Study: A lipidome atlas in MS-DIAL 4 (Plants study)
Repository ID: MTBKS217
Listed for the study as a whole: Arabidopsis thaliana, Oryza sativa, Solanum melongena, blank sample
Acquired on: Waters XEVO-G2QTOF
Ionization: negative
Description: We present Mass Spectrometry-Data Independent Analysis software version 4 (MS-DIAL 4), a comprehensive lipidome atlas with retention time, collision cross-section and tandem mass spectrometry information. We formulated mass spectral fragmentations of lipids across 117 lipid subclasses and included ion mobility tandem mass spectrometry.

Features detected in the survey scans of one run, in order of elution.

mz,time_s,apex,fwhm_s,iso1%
640.1671,91,3.5e2,5,-
550.2844,91,6.7e2,6,-
556.3004,91,5.1e2,5,-
627.3068,91,3.1e2,4,-
401.9249,91,2.8e2,4,-
146.9414,91,2.7e2,6,-
536.2765,92,5.4e2,7,-
598.3413,92,4.8e2,5,-
1078.6574,92,2.7e2,3,-
509.2567,93,7.6e2,2,-
325.1865,93,7.2e2,5,-
536.2846,93,4.2e2,5,-
106.0434,93,2.5e2,4,-
554.3033,93,6.8e2,5,-
713.3508,93,6.5e2,7,-
837.3600,93,5.1e2,4,-
715.3507,93,4.5e2,5,-
616.2933,93,4.0e2,7,-
677.3800,93,3.4e2,4,-
710.2701,93,3.0e2,4,-
562.3057,93,2.6e2,4,-
678.3109,94,5.3e2,3,-
1083.6675,94,4.0e2,3,-
581.3229,94,4.5e2,2,-
608.1453,95,3.3e2,5,-
197.8091,96,7.4e2,6,-
583.2001,96,7.3e2,4,-
195.8124,96,6.4e2,4,-
116.9276,96,3.0e2,11,-
146.9372,96,2.6e2,4,-
160.8440,96,2.5e2,14,-
125.0347,96,2.4e2,4,-
610.1405,97,3.0e2,4,-
953.5691,98,6.3e2,3,-
261.8958,98,3.5e2,4,-
123.0588,98,3.2e2,9,-
220.8423,99,3.3e2,4,-
576.2100,100,3.3e2,2,-
741.4040,100,3.1e2,4,-
303.9360,100,2.6e2,5,-
695.4703,100,3.5e2,2,54
671.4737,100,3.0e2,5,-
353.0903,100,4.9e2,5,-
187.9421,100,3.9e2,3,-
256.9533,100,3.0e2,3,-
134.8955,100,2.6e2,2,-
142.8854,100,2.4e2,1,-
221.8413,101,7.0e2,6,-
261.8929,101,3.8e2,2,-
178.9770,101,2.5e2,7,-
399.9317,101,3.5e2,7,-
136.0509,101,2.9e2,6,-
159.9782,101,2.8e2,2,-
693.4585,101,2.6e2,2,-
341.9145,101,2.5e2,2,-
263.8899,101,3.2e2,3,-
695.4560,101,3.0e2,2,-
200.8587,102,3.0e2,2,-
351.0736,102,6.1e2,5,-
357.8806,102,2.6e2,5,-
125.8738,102,2.4e2,1,-
215.8705,102,2.6e2,2,-
297.8652,103,3.6e2,3,-
679.3579,103,3.4e2,4,-
695.4791,103,3.0e2,2,-
123.0553,103,3.2e2,4,-
116.9273,103,3.0e2,2,-
210.9500,103,2.9e2,2,-
509.2955,103,4.1e2,3,-
142.8826,103,2.9e2,5,-
174.9550,103,2.5e2,3,-
716.3793,104,6.8e2,3,-
737.3973,104,3.3e2,2,-
107.0257,104,2.8e2,4,-
813.3626,104,5.2e2,3,-
540.3266,104,4.7e2,3,-
695.4708,104,3.1e2,4,-
101.9340,104,4.6e2,12,-
751.3513,104,3.9e2,2,-
195.8137,104,3.7e2,1,-
187.8633,105,5.7e2,3,-
322.7152,105,3.5e2,2,-
540.3369,105,2.8e2,2,-
101.9397,105,4.7e2,3,-
320.7153,105,3.7e2,9,-
322.7177,105,3.0e2,4,-
399.9333,105,2.8e2,4,-
533.2989,105,2.5e2,4,-
255.8265,106,7.0e2,3,-
353.0863,106,4.1e2,7,-
134.0378,106,2.7e2,2,-
299.8714,106,4.4e2,3,-
129.9375,106,3.7e2,5,-
261.8933,106,3.3e2,9,-
195.8091,106,3.5e2,4,-
174.9570,106,3.1e2,2,-
339.2009,107,8.2e2,3,-
299.8662,107,4.1e2,3,-
695.4609,107,2.5e2,3,-
551.3076,107,4.9e2,4,-
